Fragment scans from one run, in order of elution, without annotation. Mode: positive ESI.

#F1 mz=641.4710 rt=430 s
Ion m/z & RA \\
343.224 & 999 \\
344.222 & 212 \\
341.208 & 177 \\
119.090 & 160 \\
409.307 & 151 \\
341.350 & 146 \\
124.075 & 136 \\
298.211 & 135 \\
355.225 & 135 \\
135.000 & 129 \\
325.071 & 127 \\
341.235 & 127 \\
408.278 & 127 \\
81.069 & 123 \\
147.113 & 123 \\
434.977 & 123 \\
339.200 & 120 \\
301.108 & 114 \\

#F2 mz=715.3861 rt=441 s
Ion m/z & RA \\
715.384 & 999 \\
171.142 & 369 \\
357.117 & 310 \\
381.260 & 215 \\
545.254 & 207 \\
382.269 & 151 \\
153.129 & 146 \\
358.113 & 113 \\
577.510 & 112 \\
527.333 & 100 \\
129.055 & 95 \\
697.362 & 93 \\
111.044 & 92 \\
382.319 & 89 \\
385.267 & 84 \\
241.101 & 83 \\
111.084 & 81 \\
215.167 & 81 \\

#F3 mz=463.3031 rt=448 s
Ion m/z & RA \\
463.303 & 999 \\
315.194 & 165 \\
223.148 & 161 \\
300.208 & 148 \\
105.071 & 146 \\
444.326 & 144 \\
230.135 & 142 \\
353.198 & 135 \\
185.017 & 131 \\
262.170 & 131 \\
109.098 & 125 \\
125.095 & 120 \\
185.071 & 120 \\
110.070 & 116 \\
207.049 & 116 \\
180.041 & 112 \\
134.098 & 110 \\
269.148 & 110 \\

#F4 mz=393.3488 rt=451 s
Ion m/z & RA \\
114.091 & 999 \\
195.110 & 337 \\
115.096 & 334 \\
149.024 & 289 \\
334.308 & 284 \\
95.093 & 193 \\
107.090 & 188 \\
124.997 & 178 \\
207.175 & 172 \\
322.313 & 164 \\
176.147 & 162 \\
275.064 & 162 \\
249.049 & 148 \\
61.995 & 140 \\
121.029 & 138 \\
185.080 & 138 \\
206.966 & 132 \\
261.218 & 132 \\

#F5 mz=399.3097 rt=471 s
Ion m/z & RA \\
399.307 & 999 \\
184.074 & 300 \\
397.246 & 189 \\
265.179 & 187 \\
79.055 & 167 \\
230.175 & 158 \\
159.122 & 154 \\
93.068 & 142 \\
107.088 & 136 \\
380.330 & 129 \\
199.050 & 125 \\
250.151 & 125 \\
161.102 & 122 \\
207.172 & 122 \\
270.109 & 118 \\
322.007 & 111 \\
107.071 & 107 \\
117.071 & 105 \\

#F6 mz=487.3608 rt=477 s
Ion m/z & RA \\
487.362 & 999 \\
239.124 & 155 \\
107.090 & 145 \\
485.333 & 139 \\
212.131 & 133 \\
194.117 & 130 \\
265.214 & 130 \\
237.102 & 122 \\
296.336 & 118 \\
305.161 & 110 \\
210.969 & 108 \\
441.310 & 104 \\
151.074 & 102 \\
191.110 & 98 \\
265.059 & 98 \\
190.125 & 96 \\
236.127 & 96 \\
107.053 & 94 \\

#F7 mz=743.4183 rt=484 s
Ion m/z & RA \\
388.245 & 999 \\
743.418 & 773 \\
603.534 & 511 \\
605.553 & 469 \\
357.117 & 468 \\
184.076 & 216 \\
390.251 & 193 \\
389.247 & 164 \\
377.263 & 162 \\
604.523 & 152 \\
555.351 & 150 \\
434.265 & 138 \\
410.307 & 131 \\
391.355 & 126 \\
393.211 & 124 \\
277.900 & 116 \\
113.105 & 112 \\
373.071 & 112 \\

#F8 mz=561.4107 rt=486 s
Ion m/z & RA \\
559.365 & 999 \\
171.066 & 796 \\
558.357 & 702 \\
479.354 & 648 \\
129.057 & 564 \\
175.135 & 559 \\
153.125 & 549 \\
108.085 & 514 \\
501.328 & 514 \\
117.091 & 480 \\
137.104 & 470 \\
189.079 & 465 \\
233.172 & 445 \\
115.077 & 415 \\
227.203 & 415 \\
87.071 & 396 \\
261.109 & 376 \\
157.124 & 366 \\

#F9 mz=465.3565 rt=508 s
Ion m/z & RA \\
465.355 & 999 \\
368.355 & 282 \\
227.086 & 193 \\
228.090 & 181 \\
328.318 & 170 \\
354.235 & 149 \\
311.349 & 140 \\
353.230 & 117 \\
211.087 & 115 \\
220.141 & 115 \\
121.104 & 113 \\
123.118 & 113 \\
311.297 & 113 \\
237.142 & 110 \\
353.197 & 108 \\
259.051 & 106 \\
103.088 & 105 \\
154.937 & 103 \\

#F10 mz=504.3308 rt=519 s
Ion m/z & RA \\
504.331 & 999 \\
392.206 & 476 \\
236.135 & 326 \\
208.137 & 258 \\
444.314 & 251 \\
181.127 & 229 \\
197.084 & 217 \\
502.391 & 188 \\
332.185 & 150 \\
121.026 & 140 \\
502.316 & 123 \\
179.075 & 117 \\
107.091 & 114 \\
393.208 & 114 \\
209.141 & 109 \\
169.090 & 103 \\
74.898 & 97 \\
95.085 & 95 \\

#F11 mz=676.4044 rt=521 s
Ion m/z & RA \\
676.404 & 999 \\
616.386 & 416 \\
306.172 & 374 \\
551.326 & 298 \\
260.167 & 294 \\
495.270 & 275 \\
607.389 & 246 \\
582.249 & 200 \\
321.238 & 188 \\
249.112 & 172 \\
272.171 & 168 \\
504.258 & 168 \\
336.183 & 166 \\
324.204 & 152 \\
325.225 & 141 \\
674.394 & 139 \\
471.242 & 137 \\
449.285 & 134 \\

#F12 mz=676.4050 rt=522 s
Ion m/z & RA \\
676.399 & 999 \\
306.169 & 397 \\
260.165 & 334 \\
556.361 & 285 \\
607.391 & 274 \\
616.382 & 244 \\
495.264 & 232 \\
267.128 & 223 \\
219.211 & 212 \\
380.249 & 193 \\
535.469 & 193 \\
288.234 & 186 \\
324.190 & 184 \\
212.091 & 174 \\
252.266 & 174 \\
321.201 & 171 \\
249.114 & 169 \\
663.458 & 165 \\

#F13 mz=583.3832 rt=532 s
Ion m/z & RA \\
421.255 & 999 \\
583.375 & 373 \\
281.141 & 293 \\
335.200 & 279 \\
397.373 & 247 \\
317.188 & 233 \\
239.162 & 225 \\
308.210 & 203 \\
289.193 & 189 \\
216.138 & 179 \\
260.127 & 179 \\
521.397 & 177 \\
262.147 & 174 \\
322.169 & 172 \\
367.227 & 172 \\
264.269 & 167 \\
437.330 & 163 \\
205.172 & 160 \\

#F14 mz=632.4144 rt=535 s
Ion m/z & RA \\
632.414 & 999 \\
572.398 & 204 \\
520.287 & 193 \\
460.266 & 148 \\
629.417 & 143 \\
321.003 & 142 \\
333.992 & 132 \\
521.297 & 106 \\
630.408 & 97 \\
461.275 & 94 \\
576.382 & 90 \\
464.261 & 87 \\
265.275 & 86 \\
423.199 & 85 \\
348.143 & 79 \\
294.946 & 74 \\
263.133 & 71 \\
554.403 & 71 \\

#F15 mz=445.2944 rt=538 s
Ion m/z & RA \\
445.295 & 999 \\
333.172 & 235 \\
389.744 & 154 \\
161.128 & 123 \\
277.103 & 123 \\
168.148 & 114 \\
402.232 & 110 \\
261.254 & 108 \\
335.223 & 108 \\
105.069 & 107 \\
163.116 & 107 \\
399.255 & 107 \\
170.095 & 105 \\
98.092 & 101 \\
220.082 & 101 \\
389.269 & 99 \\
353.234 & 97 \\
406.296 & 97 \\

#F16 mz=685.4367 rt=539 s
Ion m/z & RA \\
685.437 & 999 \\
607.441 & 69 \\
184.074 & 63 \\
547.473 & 59 \\
277.155 & 56 \\
318.169 & 53 \\
552.332 & 52 \\
683.469 & 49 \\
336.182 & 48 \\
337.177 & 44 \\
624.419 & 42 \\
609.409 & 41 \\
309.181 & 40 \\
251.146 & 40 \\
629.413 & 36 \\
245.129 & 35 \\
322.138 & 34 \\
174.103 & 34 \\

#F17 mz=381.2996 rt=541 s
Ion m/z & RA \\
172.077 & 999 \\
256.176 & 339 \\
381.301 & 322 \\
174.987 & 313 \\
165.161 & 305 \\
366.336 & 284 \\
118.982 & 279 \\
47.935 & 275 \\
55.897 & 275 \\
125.095 & 275 \\
321.307 & 262 \\
175.022 & 258 \\
281.077 & 258 \\
99.868 & 254 \\
168.084 & 254 \\
185.020 & 254 \\
91.058 & 250 \\
171.000 & 250 \\

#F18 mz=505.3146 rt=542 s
Ion m/z & RA \\
505.313 & 999 \\
237.113 & 708 \\
209.120 & 157 \\
503.157 & 155 \\
125.135 & 129 \\
122.076 & 124 \\
252.132 & 124 \\
294.245 & 115 \\
463.399 & 111 \\
278.145 & 110 \\
392.321 & 110 \\
287.253 & 106 \\
393.319 & 106 \\
365.321 & 104 \\
205.171 & 103 \\
175.912 & 101 \\
239.170 & 99 \\
254.245 & 99 \\

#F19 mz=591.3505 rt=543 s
Ion m/z & RA \\
591.351 & 999 \\
235.137 & 743 \\
399.327 & 425 \\
281.137 & 356 \\
263.130 & 303 \\
531.335 & 284 \\
217.126 & 269 \\
310.311 & 262 \\
299.157 & 239 \\
136.054 & 231 \\
191.107 & 231 \\
304.155 & 216 \\
419.211 & 216 \\
251.134 & 212 \\
343.204 & 205 \\
322.166 & 199 \\
194.028 & 197 \\
137.068 & 195 \\

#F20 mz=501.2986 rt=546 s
Ion m/z & RA \\
501.297 & 999 \\
106.068 & 162 \\
326.272 & 158 \\
493.276 & 150 \\
265.135 & 143 \\
169.087 & 139 \\
231.098 & 139 \\
233.203 & 139 \\
213.067 & 137 \\
335.241 & 137 \\
235.147 & 135 \\
243.135 & 135 \\
420.926 & 135 \\
457.338 & 135 \\
419.150 & 129 \\
85.102 & 126 \\
109.100 & 126 \\
236.218 & 126 \\

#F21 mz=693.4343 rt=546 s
Ion m/z & RA \\
693.432 & 999 \\
691.508 & 307 \\
184.076 & 264 \\
334.167 & 249 \\
267.124 & 222 \\
233.177 & 212 \\
691.429 & 198 \\
352.178 & 187 \\
429.281 & 165 \\
308.158 & 161 \\
117.092 & 159 \\
690.495 & 159 \\
477.293 & 152 \\
410.268 & 150 \\
690.428 & 150 \\
379.131 & 142 \\
99.079 & 140 \\
333.119 & 140 \\

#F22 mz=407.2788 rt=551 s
Ion m/z & RA \\
295.154 & 999 \\
407.274 & 392 \\
184.074 & 334 \\
295.203 & 166 \\
110.098 & 163 \\
124.999 & 156 \\
296.157 & 149 \\
98.989 & 147 \\
146.112 & 140 \\
123.122 & 135 \\
324.977 & 133 \\
167.047 & 126 \\
297.157 & 126 \\
177.092 & 124 \\
265.275 & 124 \\
310.227 & 124 \\
189.005 & 121 \\
166.985 & 114 \\

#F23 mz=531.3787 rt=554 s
Ion m/z & RA \\
213.077 & 999 \\
195.066 & 423 \\
531.380 & 399 \\
149.063 & 383 \\
269.136 & 219 \\
251.130 & 215 \\
177.055 & 210 \\
285.134 & 195 \\
211.067 & 193 \\
214.081 & 171 \\
331.244 & 169 \\
423.199 & 164 \\
178.062 & 160 \\
167.073 & 151 \\
247.127 & 151 \\
152.043 & 147 \\
248.088 & 147 \\
420.237 & 142 \\

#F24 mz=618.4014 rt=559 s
Ion m/z & RA \\
540.006 & 999 \\
137.072 & 482 \\
211.097 & 482 \\
279.160 & 460 \\
616.376 & 382 \\
618.397 & 380 \\
294.138 & 361 \\
421.257 & 347 \\
417.273 & 334 \\
455.989 & 331 \\
477.313 & 323 \\
328.957 & 296 \\
615.582 & 267 \\
335.215 & 240 \\
505.304 & 207 \\
188.105 & 194 \\
124.088 & 189 \\
124.002 & 180 \\

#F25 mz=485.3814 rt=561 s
Ion m/z & RA \\
485.381 & 999 \\
144.084 & 230 \\
309.261 & 199 \\
243.233 & 179 \\
460.383 & 148 \\
227.150 & 134 \\
151.079 & 118 \\
247.063 & 112 \\
162.092 & 108 \\
246.205 & 108 \\
153.089 & 106 \\
357.247 & 106 \\
468.720 & 106 \\
393.839 & 104 \\
185.134 & 102 \\
206.023 & 102 \\
263.068 & 102 \\
121.064 & 100 \\

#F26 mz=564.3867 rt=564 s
Ion m/z & RA \\
564.386 & 999 \\
370.261 & 828 \\
504.364 & 647 \\
452.257 & 521 \\
482.385 & 460 \\
371.261 & 424 \\
258.136 & 365 \\
392.244 & 322 \\
310.307 & 248 \\
350.203 & 248 \\
282.285 & 235 \\
240.117 & 225 \\
483.213 & 210 \\
292.193 & 207 \\
290.149 & 205 \\
325.253 & 176 \\
197.080 & 174 \\
503.302 & 174 \\

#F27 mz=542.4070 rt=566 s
Ion m/z & RA \\
258.135 & 999 \\
370.261 & 964 \\
185.084 & 792 \\
482.386 & 645 \\
183.067 & 572 \\
483.390 & 572 \\
139.078 & 533 \\
156.067 & 447 \\
240.121 & 433 \\
165.054 & 352 \\
371.263 & 301 \\
324.255 & 266 \\
95.087 & 258 \\
184.067 & 258 \\
264.124 & 251 \\
167.072 & 233 \\
259.141 & 222 \\
212.128 & 220 \\

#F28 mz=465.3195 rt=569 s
Ion m/z & RA \\
465.318 & 999 \\
463.300 & 589 \\
141.055 & 263 \\
353.192 & 206 \\
137.061 & 164 \\
405.301 & 141 \\
113.060 & 130 \\
354.212 & 127 \\
191.182 & 110 \\
156.107 & 107 \\
427.346 & 104 \\
357.202 & 102 \\
183.068 & 93 \\
240.062 & 93 \\
157.050 & 92 \\
461.783 & 92 \\
227.157 & 90 \\
325.264 & 90 \\

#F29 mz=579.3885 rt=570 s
Ion m/z & RA \\
579.386 & 999 \\
577.373 & 630 \\
465.247 & 383 \\
467.259 & 234 \\
113.096 & 139 \\
109.098 & 137 \\
87.051 & 123 \\
95.088 & 122 \\
409.174 & 122 \\
274.162 & 120 \\
576.390 & 114 \\
390.193 & 109 \\
109.067 & 107 \\
141.125 & 107 \\
109.121 & 106 \\
182.138 & 104 \\
204.113 & 104 \\
221.195 & 104 \\

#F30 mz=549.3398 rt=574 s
Ion m/z & RA \\
183.066 & 999 \\
264.271 & 783 \\
549.343 & 541 \\
489.317 & 468 \\
376.185 & 440 \\
546.372 & 423 \\
165.057 & 362 \\
248.125 & 284 \\
137.064 & 263 \\
317.173 & 262 \\
377.195 & 239 \\
252.272 & 193 \\
295.196 & 166 \\
434.244 & 158 \\
378.198 & 156 \\
534.458 & 153 \\
547.384 & 151 \\
392.296 & 132 \\

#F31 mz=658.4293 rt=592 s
Ion m/z & RA \\
658.432 & 999 \\
546.306 & 356 \\
599.437 & 282 \\
598.410 & 267 \\
274.147 & 225 \\
465.328 & 218 \\
655.460 & 216 \\
260.164 & 180 \\
228.139 & 171 \\
443.324 & 163 \\
600.442 & 163 \\
246.148 & 158 \\
577.468 & 155 \\
488.296 & 149 \\
498.333 & 149 \\
319.215 & 145 \\
538.387 & 143 \\
487.295 & 137 \\

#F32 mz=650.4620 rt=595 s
Ion m/z & RA \\
264.269 & 999 \\
650.460 & 806 \\
265.277 & 597 \\
647.421 & 570 \\
538.339 & 400 \\
648.420 & 395 \\
632.635 & 393 \\
260.169 & 386 \\
157.128 & 299 \\
539.345 & 271 \\
235.133 & 264 \\
252.267 & 250 \\
312.326 & 237 \\
426.213 & 202 \\
438.289 & 200 \\
492.330 & 195 \\
263.124 & 193 \\
282.152 & 184 \\

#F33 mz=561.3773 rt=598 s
Ion m/z & RA \\
561.380 & 999 \\
515.320 & 315 \\
237.117 & 312 \\
559.448 & 276 \\
282.283 & 266 \\
559.383 & 258 \\
94.070 & 230 \\
517.397 & 225 \\
276.117 & 222 \\
239.123 & 217 \\
448.268 & 217 \\
538.967 & 188 \\
286.189 & 181 \\
361.195 & 181 \\
309.153 & 175 \\
209.121 & 173 \\
558.432 & 173 \\
188.124 & 170 \\

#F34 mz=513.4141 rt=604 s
Ion m/z & RA \\
513.414 & 999 \\
401.223 & 25 \\
226.109 & 15 \\
345.157 & 15 \\
497.271 & 15 \\
83.088 & 14 \\
130.053 & 14 \\
475.341 & 14 \\
318.801 & 13 \\
116.041 & 13 \\
438.288 & 13 \\
173.891 & 13 \\
256.260 & 13 \\
161.137 & 12 \\
314.284 & 12 \\
418.686 & 12 \\
368.375 & 12 \\
494.535 & 12 \\

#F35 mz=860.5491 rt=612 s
Ion m/z & RA \\
860.546 & 999 \\
856.574 & 256 \\
858.525 & 243 \\
801.530 & 153 \\
800.530 & 149 \\
527.302 & 143 \\
471.242 & 121 \\
283.019 & 119 \\
378.192 & 118 \\
857.583 & 98 \\
692.410 & 89 \\
415.190 & 88 \\
305.986 & 81 \\
675.631 & 75 \\
236.179 & 72 \\
381.154 & 70 \\
804.516 & 70 \\
435.321 & 69 \\

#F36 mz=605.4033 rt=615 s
Ion m/z & RA \\
605.402 & 999 \\
495.269 & 330 \\
602.438 & 265 \\
225.081 & 242 \\
603.446 & 193 \\
493.279 & 182 \\
545.381 & 147 \\
322.171 & 135 \\
551.331 & 124 \\
378.182 & 123 \\
308.149 & 120 \\
490.319 & 112 \\
207.071 & 111 \\
87.046 & 98 \\
233.129 & 97 \\
435.273 & 95 \\
297.210 & 92 \\
323.166 & 88 \\

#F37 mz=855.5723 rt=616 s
Ion m/z & RA \\
855.572 & 999 \\
416.226 & 320 \\
415.222 & 295 \\
233.179 & 219 \\
853.567 & 212 \\
691.437 & 207 \\
573.392 & 203 \\
421.254 & 191 \\
387.228 & 180 \\
294.235 & 177 \\
358.170 & 177 \\
434.252 & 175 \\
519.478 & 168 \\
852.679 & 168 \\
250.073 & 166 \\
378.184 & 166 \\
507.307 & 163 \\
342.174 & 159 \\

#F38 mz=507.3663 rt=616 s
Ion m/z & RA \\
507.365 & 999 \\
395.242 & 239 \\
393.237 & 199 \\
254.246 & 185 \\
242.195 & 180 \\
159.054 & 159 \\
159.202 & 159 \\
106.008 & 157 \\
163.106 & 154 \\
505.428 & 154 \\
165.059 & 150 \\
319.145 & 143 \\
154.124 & 140 \\
242.254 & 133 \\
211.061 & 131 \\
369.333 & 131 \\
109.103 & 129 \\
505.348 & 129 \\

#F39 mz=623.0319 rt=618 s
Ion m/z & RA \\
623.034 & 999 \\
369.312 & 849 \\
620.458 & 711 \\
115.088 & 613 \\
351.302 & 469 \\
621.448 & 399 \\
282.285 & 372 \\
264.272 & 350 \\
237.221 & 294 \\
620.371 & 271 \\
619.505 & 263 \\
607.542 & 261 \\
621.367 & 245 \\
387.322 & 238 \\
604.602 & 222 \\
370.320 & 220 \\
157.115 & 204 \\
371.328 & 193 \\

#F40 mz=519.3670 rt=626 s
Ion m/z & RA \\
519.368 & 999 \\
407.243 & 345 \\
408.243 & 197 \\
251.049 & 140 \\
165.166 & 95 \\
363.171 & 81 \\
516.359 & 80 \\
517.383 & 80 \\
307.110 & 71 \\
251.164 & 69 \\
252.052 & 67 \\
181.053 & 59 \\
266.309 & 58 \\
517.456 & 54 \\
363.302 & 53 \\
181.125 & 52 \\
381.328 & 52 \\
464.297 & 52 \\

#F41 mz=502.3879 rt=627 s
Ion m/z & RA \\
390.265 & 999 \\
372.252 & 453 \\
502.382 & 401 \\
278.140 & 328 \\
260.128 & 283 \\
391.270 & 281 \\
120.080 & 210 \\
261.135 & 210 \\
155.090 & 163 \\
279.136 & 158 \\
499.424 & 158 \\
500.496 & 156 \\
459.280 & 154 \\
249.061 & 138 \\
199.114 & 124 \\
133.087 & 122 \\
341.196 & 118 \\
313.671 & 116 \\

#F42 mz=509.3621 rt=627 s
Ion m/z & RA \\
509.360 & 999 \\
397.233 & 140 \\
256.268 & 110 \\
321.147 & 104 \\
109.064 & 102 \\
123.124 & 101 \\
209.070 & 101 \\
284.151 & 101 \\
196.988 & 98 \\
79.055 & 96 \\
133.105 & 90 \\
204.187 & 87 \\
255.248 & 87 \\
314.308 & 87 \\
213.047 & 85 \\
465.408 & 83 \\
242.167 & 80 \\
351.339 & 80 \\

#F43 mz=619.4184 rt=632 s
Ion m/z & RA \\
619.419 & 999 \\
507.293 & 272 \\
264.275 & 251 \\
558.014 & 184 \\
540.004 & 170 \\
208.044 & 134 \\
508.311 & 134 \\
395.171 & 124 \\
617.438 & 122 \\
477.991 & 118 \\
560.512 & 101 \\
415.975 & 91 \\
509.617 & 91 \\
574.360 & 89 \\
309.171 & 87 \\
476.001 & 85 \\
538.453 & 82 \\
602.338 & 80 \\

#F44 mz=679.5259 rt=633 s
Ion m/z & RA \\
391.261 & 999 \\
677.410 & 544 \\
279.135 & 336 \\
596.472 & 312 \\
521.397 & 258 \\
522.394 & 240 \\
621.435 & 210 \\
392.264 & 171 \\
535.469 & 171 \\
595.467 & 171 \\
190.026 & 169 \\
679.521 & 162 \\
353.210 & 160 \\
567.401 & 160 \\
269.168 & 139 \\
249.108 & 134 \\
363.264 & 132 \\
418.207 & 132 \\

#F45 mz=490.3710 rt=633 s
Ion m/z & RA \\
490.370 & 999 \\
405.325 & 390 \\
129.072 & 178 \\
433.321 & 176 \\
462.356 & 85 \\
107.096 & 82 \\
95.087 & 80 \\
487.363 & 78 \\
83.089 & 76 \\
128.061 & 76 \\
160.073 & 76 \\
353.070 & 74 \\
218.131 & 73 \\
433.379 & 73 \\
155.086 & 72 \\
434.385 & 70 \\
175.114 & 69 \\
362.826 & 68 \\

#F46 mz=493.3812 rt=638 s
Ion m/z & RA \\
260.164 & 999 \\
405.325 & 419 \\
433.320 & 273 \\
490.371 & 159 \\
336.797 & 120 \\
314.224 & 113 \\
130.075 & 111 \\
153.858 & 111 \\
303.818 & 111 \\
139.100 & 109 \\
490.425 & 109 \\
381.348 & 102 \\
381.806 & 100 \\
439.691 & 100 \\
452.342 & 100 \\
219.140 & 98 \\
303.122 & 98 \\
134.064 & 97 \\

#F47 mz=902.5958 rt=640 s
Ion m/z & RA \\
902.601 & 999 \\
900.580 & 374 \\
899.582 & 205 \\
564.224 & 185 \\
818.591 & 185 \\
267.085 & 132 \\
294.170 & 132 \\
406.179 & 132 \\
900.694 & 132 \\
356.230 & 128 \\
237.185 & 124 \\
268.003 & 124 \\
842.553 & 124 \\
481.995 & 122 \\
125.086 & 116 \\
303.988 & 116 \\
135.085 & 114 \\
299.059 & 112 \\

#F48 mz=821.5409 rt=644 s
Ion m/z & RA \\
821.537 & 999 \\
283.119 & 520 \\
184.073 & 450 \\
819.598 & 397 \\
818.573 & 284 \\
819.539 & 271 \\
325.136 & 208 \\
640.614 & 205 \\
817.574 & 192 \\
185.115 & 189 \\
235.179 & 187 \\
284.122 & 184 \\
708.542 & 184 \\
260.165 & 181 \\
638.610 & 179 \\
525.112 & 168 \\
815.047 & 166 \\
343.142 & 160 \\

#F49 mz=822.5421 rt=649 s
Ion m/z & RA \\
822.541 & 999 \\
820.541 & 511 \\
819.585 & 417 \\
819.517 & 407 \\
283.117 & 368 \\
761.513 & 281 \\
323.115 & 244 \\
818.588 & 229 \\
658.603 & 212 \\
391.323 & 210 \\
639.607 & 210 \\
762.526 & 197 \\
818.677 & 190 \\
391.205 & 180 \\
255.083 & 178 \\
321.292 & 175 \\
418.223 & 168 \\
265.101 & 165 \\

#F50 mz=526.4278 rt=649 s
Ion m/z & RA \\
270.187 & 999 \\
271.192 & 404 \\
268.167 & 256 \\
526.423 & 219 \\
265.267 & 122 \\
523.602 & 119 \\
185.104 & 105 \\
119.151 & 96 \\
334.307 & 95 \\
97.100 & 94 \\
261.170 & 94 \\
383.335 & 92 \\
524.480 & 89 \\
492.376 & 88 \\
117.049 & 86 \\
185.085 & 81 \\
199.101 & 81 \\
269.949 & 79 \\

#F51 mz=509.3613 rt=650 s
Ion m/z & RA \\
509.361 & 999 \\
397.238 & 548 \\
398.239 & 244 \\
282.280 & 220 \\
241.157 & 143 \\
165.166 & 136 \\
256.164 & 125 \\
471.345 & 125 \\
133.085 & 123 \\
299.310 & 115 \\
213.094 & 110 \\
356.204 & 108 \\
129.154 & 106 \\
334.830 & 105 \\
389.026 & 105 \\
358.206 & 103 \\
412.890 & 103 \\
254.293 & 99 \\

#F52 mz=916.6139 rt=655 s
Ion m/z & RA \\
916.614 & 999 \\
222.116 & 169 \\
914.599 & 163 \\
893.335 & 161 \\
378.196 & 139 \\
433.226 & 135 \\
173.160 & 130 \\
345.229 & 126 \\
712.372 & 126 \\
377.280 & 124 \\
247.120 & 120 \\
324.150 & 120 \\
423.173 & 120 \\
201.117 & 118 \\
259.150 & 118 \\
325.150 & 115 \\
913.615 & 115 \\
278.182 & 111 \\

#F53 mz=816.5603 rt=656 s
Ion m/z & RA \\
816.559 & 999 \\
286.183 & 413 \\
184.075 & 353 \\
288.197 & 315 \\
814.543 & 284 \\
289.203 & 201 \\
283.116 & 151 \\
756.545 & 145 \\
755.557 & 143 \\
656.623 & 135 \\
757.558 & 118 \\
392.291 & 117 \\
294.182 & 113 \\
263.094 & 112 \\
282.278 & 100 \\
320.154 & 100 \\
323.115 & 99 \\
813.582 & 91 \\

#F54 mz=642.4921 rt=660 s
Ion m/z & RA \\
229.072 & 999 \\
211.062 & 741 \\
230.074 & 507 \\
193.049 & 496 \\
314.196 & 366 \\
149.062 & 353 \\
642.489 & 179 \\
117.084 & 168 \\
330.205 & 156 \\
157.102 & 150 \\
216.929 & 143 \\
115.096 & 137 \\
177.116 & 137 \\
235.208 & 137 \\
241.117 & 137 \\
367.368 & 137 \\
220.091 & 135 \\
142.072 & 133 \\

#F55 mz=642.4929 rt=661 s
Ion m/z & RA \\
229.072 & 999 \\
211.063 & 915 \\
193.051 & 666 \\
314.197 & 537 \\
426.320 & 468 \\
156.068 & 413 \\
296.188 & 384 \\
202.073 & 335 \\
341.197 & 249 \\
184.061 & 247 \\
230.076 & 217 \\
642.485 & 198 \\
398.326 & 184 \\
127.091 & 168 \\
149.060 & 165 \\
253.070 & 165 \\
268.190 & 163 \\
510.373 & 159 \\

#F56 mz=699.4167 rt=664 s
Ion m/z & RA \\
699.415 & 999 \\
184.076 & 162 \\
264.267 & 39 \\
86.099 & 32 \\
87.043 & 32 \\
603.534 & 31 \\
233.174 & 29 \\
237.237 & 29 \\
696.640 & 28 \\
115.079 & 28 \\
604.632 & 27 \\
452.290 & 26 \\
395.373 & 25 \\
147.082 & 25 \\
605.561 & 25 \\
174.069 & 24 \\
277.129 & 24 \\
128.151 & 23 \\

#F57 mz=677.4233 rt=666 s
Ion m/z & RA \\
675.526 & 999 \\
674.509 & 798 \\
125.075 & 634 \\
621.370 & 611 \\
565.300 & 604 \\
115.086 & 507 \\
200.123 & 485 \\
347.083 & 477 \\
177.170 & 455 \\
368.238 & 455 \\
504.401 & 455 \\
505.399 & 455 \\
213.079 & 425 \\
292.302 & 417 \\
548.292 & 417 \\
315.279 & 410 \\
675.428 & 410 \\
155.088 & 403 \\

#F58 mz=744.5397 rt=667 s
Ion m/z & RA \\
744.539 & 999 \\
742.529 & 313 \\
251.092 & 140 \\
308.150 & 73 \\
632.413 & 72 \\
605.552 & 59 \\
269.105 & 53 \\
309.160 & 48 \\
630.395 & 47 \\
572.396 & 43 \\
631.401 & 37 \\
684.515 & 34 \\
606.548 & 34 \\
685.526 & 33 \\
352.183 & 32 \\
634.442 & 32 \\
636.413 & 32 \\
165.133 & 29 \\

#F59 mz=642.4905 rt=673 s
Ion m/z & RA \\
211.060 & 999 \\
213.077 & 657 \\
165.056 & 294 \\
212.064 & 288 \\
137.060 & 181 \\
535.324 & 159 \\
294.313 & 149 \\
193.050 & 145 \\
343.217 & 143 \\
87.048 & 132 \\
195.063 & 129 \\
587.414 & 124 \\
168.120 & 122 \\
90.978 & 118 \\
342.196 & 116 \\
231.083 & 111 \\
289.240 & 111 \\
453.325 & 111 \\

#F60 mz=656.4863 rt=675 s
Ion m/z & RA \\
656.485 & 999 \\
477.320 & 587 \\
588.536 & 366 \\
225.079 & 216 \\
589.533 & 216 \\
546.378 & 209 \\
293.173 & 201 \\
81.072 & 175 \\
155.098 & 172 \\
191.120 & 172 \\
260.165 & 153 \\
545.360 & 150 \\
219.189 & 148 \\
373.231 & 148 \\
202.808 & 143 \\
286.168 & 143 \\
181.088 & 141 \\
183.153 & 141 \\

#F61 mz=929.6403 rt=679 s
Ion m/z & RA \\
929.644 & 999 \\
869.627 & 127 \\
680.469 & 120 \\
228.126 & 112 \\
848.633 & 111 \\
306.976 & 109 \\
326.086 & 109 \\
669.505 & 107 \\
200.126 & 103 \\
117.092 & 99 \\
349.263 & 99 \\
814.104 & 97 \\
869.707 & 97 \\
577.373 & 96 \\
839.626 & 94 \\
213.096 & 90 \\
625.539 & 90 \\
524.401 & 88 \\

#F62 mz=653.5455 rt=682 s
Ion m/z & RA \\
264.125 & 999 \\
544.360 & 532 \\
262.109 & 307 \\
282.135 & 227 \\
190.123 & 206 \\
192.144 & 184 \\
264.272 & 177 \\
225.078 & 176 \\
432.238 & 159 \\
545.358 & 142 \\
220.098 & 118 \\
320.109 & 118 \\
265.128 & 113 \\
546.377 & 108 \\
236.130 & 106 \\
218.115 & 103 \\
370.233 & 95 \\
179.074 & 89 \\

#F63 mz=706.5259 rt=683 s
Ion m/z & RA \\
184.076 & 999 \\
706.524 & 200 \\
260.166 & 155 \\
594.402 & 126 \\
261.168 & 124 \\
641.520 & 115 \\
185.078 & 111 \\
605.553 & 104 \\
550.406 & 100 \\
704.519 & 85 \\
607.556 & 81 \\
200.123 & 77 \\
295.228 & 69 \\
548.394 & 66 \\
551.413 & 66 \\
230.109 & 65 \\
512.411 & 65 \\
140.958 & 62 \\

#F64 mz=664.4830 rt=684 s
Ion m/z & RA \\
661.466 & 999 \\
662.472 & 594 \\
225.077 & 407 \\
601.438 & 332 \\
664.486 & 229 \\
489.318 & 220 \\
549.340 & 215 \\
602.447 & 211 \\
180.081 & 158 \\
296.298 & 142 \\
279.194 & 128 \\
603.467 & 113 \\
207.068 & 111 \\
346.242 & 110 \\
244.092 & 101 \\
549.383 & 99 \\
229.096 & 97 \\
265.295 & 97 \\

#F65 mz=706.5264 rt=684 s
Ion m/z & RA \\
184.076 & 999 \\
706.523 & 297 \\
185.078 & 206 \\
260.166 & 195 \\
550.415 & 164 \\
594.395 & 151 \\
642.527 & 125 \\
284.229 & 122 \\
86.099 & 113 \\
323.306 & 111 \\
235.175 & 102 \\
115.966 & 100 \\
703.551 & 100 \\
184.107 & 98 \\
666.648 & 98 \\
704.512 & 98 \\
438.280 & 97 \\
669.509 & 97 \\

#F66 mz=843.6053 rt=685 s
Ion m/z & RA \\
843.603 & 999 \\
783.591 & 506 \\
346.168 & 221 \\
184.081 & 183 \\
761.590 & 170 \\
784.586 & 131 \\
88.048 & 127 \\
839.643 & 126 \\
785.585 & 118 \\
451.233 & 117 \\
159.971 & 115 \\
762.599 & 113 \\
212.098 & 111 \\
840.477 & 111 \\
260.169 & 109 \\
599.413 & 109 \\
200.123 & 106 \\
264.179 & 106 \\

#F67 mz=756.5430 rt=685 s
Ion m/z & RA \\
184.074 & 999 \\
756.536 & 430 \\
753.579 & 192 \\
146.984 & 169 \\
320.154 & 131 \\
288.194 & 108 \\
574.478 & 104 \\
203.127 & 95 \\
573.491 & 95 \\
565.516 & 92 \\
314.207 & 87 \\
698.534 & 85 \\
641.508 & 84 \\
243.174 & 80 \\
241.138 & 79 \\
753.674 & 79 \\
272.699 & 76 \\
754.559 & 75 \\

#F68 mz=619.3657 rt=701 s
Ion m/z & RA \\
619.369 & 999 \\
369.199 & 332 \\
477.983 & 332 \\
574.372 & 332 \\
540.010 & 324 \\
163.111 & 317 \\
264.272 & 313 \\
558.023 & 282 \\
230.981 & 278 \\
252.925 & 252 \\
466.361 & 248 \\
137.067 & 240 \\
416.984 & 240 \\
125.991 & 236 \\
306.945 & 233 \\
283.258 & 229 \\
287.940 & 229 \\
291.096 & 229 \\

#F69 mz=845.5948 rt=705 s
Ion m/z & RA \\
260.166 & 999 \\
261.169 & 313 \\
843.593 & 145 \\
258.155 & 110 \\
262.182 & 110 \\
842.588 & 90 \\
335.217 & 71 \\
843.698 & 69 \\
619.282 & 66 \\
452.320 & 61 \\
602.420 & 61 \\
733.505 & 61 \\
845.598 & 61 \\
260.220 & 60 \\
731.488 & 56 \\
563.232 & 55 \\
203.135 & 54 \\
676.369 & 52 \\

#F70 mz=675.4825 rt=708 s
Ion m/z & RA \\
675.487 & 999 \\
631.400 & 234 \\
275.196 & 160 \\
366.265 & 160 \\
564.354 & 145 \\
284.172 & 136 \\
532.393 & 136 \\
367.681 & 134 \\
588.431 & 131 \\
243.211 & 129 \\
631.445 & 127 \\
654.443 & 127 \\
543.189 & 125 \\
300.105 & 122 \\
380.166 & 122 \\
672.527 & 122 \\
177.085 & 120 \\
232.137 & 120 \\

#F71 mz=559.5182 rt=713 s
Ion m/z & RA \\
559.519 & 999 \\
83.050 & 113 \\
332.854 & 110 \\
282.283 & 108 \\
353.353 & 108 \\
490.380 & 102 \\
544.505 & 100 \\
557.362 & 97 \\
441.428 & 95 \\
516.320 & 95 \\
252.265 & 90 \\
266.284 & 90 \\
336.331 & 90 \\
557.428 & 90 \\
557.469 & 88 \\
324.172 & 86 \\
458.265 & 86 \\
151.148 & 83 \\

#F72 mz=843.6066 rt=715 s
Ion m/z & RA \\
843.603 & 999 \\
784.586 & 121 \\
260.168 & 103 \\
319.226 & 87 \\
87.045 & 85 \\
203.123 & 78 \\
277.155 & 78 \\
303.205 & 77 \\
305.151 & 77 \\
765.534 & 76 \\
607.430 & 75 \\
257.167 & 71 \\
783.590 & 69 \\
786.343 & 69 \\
157.125 & 68 \\
840.623 & 68 \\
264.095 & 65 \\
763.612 & 64 \\

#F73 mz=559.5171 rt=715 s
Ion m/z & RA \\
559.517 & 999 \\
372.253 & 135 \\
117.094 & 123 \\
258.117 & 107 \\
266.280 & 107 \\
515.299 & 107 \\
528.332 & 99 \\
87.048 & 97 \\
516.309 & 96 \\
145.080 & 94 \\
557.594 & 91 \\
336.317 & 88 \\
477.306 & 86 \\
556.566 & 79 \\
191.113 & 78 \\
251.127 & 75 \\
557.185 & 75 \\
276.166 & 73 \\

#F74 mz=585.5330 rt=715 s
Ion m/z & RA \\
585.533 & 999 \\
474.317 & 425 \\
530.373 & 277 \\
418.244 & 168 \\
537.539 & 127 \\
163.015 & 117 \\
123.085 & 115 \\
299.341 & 112 \\
312.978 & 105 \\
361.675 & 104 \\
115.966 & 102 \\
283.194 & 101 \\
477.319 & 97 \\
342.222 & 92 \\
362.197 & 92 \\
583.498 & 92 \\
157.122 & 91 \\
115.077 & 89 \\

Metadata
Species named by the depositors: Homo sapiens
Acquired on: maXis
Preparation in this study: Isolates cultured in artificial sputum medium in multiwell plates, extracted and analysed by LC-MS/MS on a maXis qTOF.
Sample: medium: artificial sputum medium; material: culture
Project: CF Strains ASM Media
Repository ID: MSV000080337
